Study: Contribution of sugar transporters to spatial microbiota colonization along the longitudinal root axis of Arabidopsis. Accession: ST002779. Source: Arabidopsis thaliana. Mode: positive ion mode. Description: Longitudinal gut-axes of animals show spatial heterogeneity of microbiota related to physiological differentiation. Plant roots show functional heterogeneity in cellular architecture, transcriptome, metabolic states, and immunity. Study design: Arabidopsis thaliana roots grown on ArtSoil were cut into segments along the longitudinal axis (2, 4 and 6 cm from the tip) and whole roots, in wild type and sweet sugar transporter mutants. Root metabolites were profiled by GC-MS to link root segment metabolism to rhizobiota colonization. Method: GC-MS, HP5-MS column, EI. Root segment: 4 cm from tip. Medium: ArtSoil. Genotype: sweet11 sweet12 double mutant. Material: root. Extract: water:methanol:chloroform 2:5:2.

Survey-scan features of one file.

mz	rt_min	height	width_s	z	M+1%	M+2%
163.0	5.14	2.3e4	1	1	17	13
86.0	5.15	1.4e4	2	-	-	-
176.1	5.15	1.0e5	1	1	17	10
146.1	5.15	6.2e4	1	-	-	-
191.1	5.15	1.3e4	1	-	-	-
100.0	5.16	9.3e3	2	-	-	-
171.1	5.16	4.3e5	1	1	17	8
186.1	5.16	2.8e4	1	1	17	10
64.0	5.16	1.3e4	1	-	-	-
155.0	5.16	1.3e4	3	-	-	-
88.0	5.18	8.6e3	2	-	-	-
151.0	5.18	2.0e5	1	1	15	8
258.0	5.18	4.7e4	1	1	18	9
204.1	5.18	4.3e4	1	1	19	10
131.0	5.18	4.0e4	2	-	-	-
110.0	5.18	3.5e4	2	-	-	-
66.0	5.18	2.9e4	2	-	-	-
192.0	5.18	1.4e4	2	1	20	12
94.6	5.18	1.3e4	1	-	-	-
162.0	5.18	1.3e4	1	1	13	8
138.0	5.18	1.3e4	1	-	-	-
166.0	5.18	1.2e4	1	1	11	6
133.0	5.18	1.2e4	2	-	-	-
137.0	5.18	1.1e4	1	-	-	-
208.0	5.18	1.0e4	1	1	21	10
117.0	5.28	2.1e4	1	-	-	-
133.0	5.28	1.6e4	2	-	-	-
191.0	5.30	1.5e4	1	1	21	12
159.1	5.35	1.0e4	1	-	-	-
184.0	5.37	3.3e5	1	1	11	4
77.0	5.37	2.6e5	2	-	-	-
134.0	5.37	2.5e5	1	1	10	4
214.0	5.37	1.7e5	1	1	13	-
229.1	5.37	6.6e4	1	1	13	-
103.0	5.37	5.6e4	1	-	-	-
143.0	5.37	4.1e4	1	1	11	6
140.0	5.37	3.2e4	1	1	6	-
120.0	5.37	2.3e4	1	1	14	8
118.0	5.37	1.5e4	2	-	-	-
91.0	5.37	1.3e4	2	-	-	-
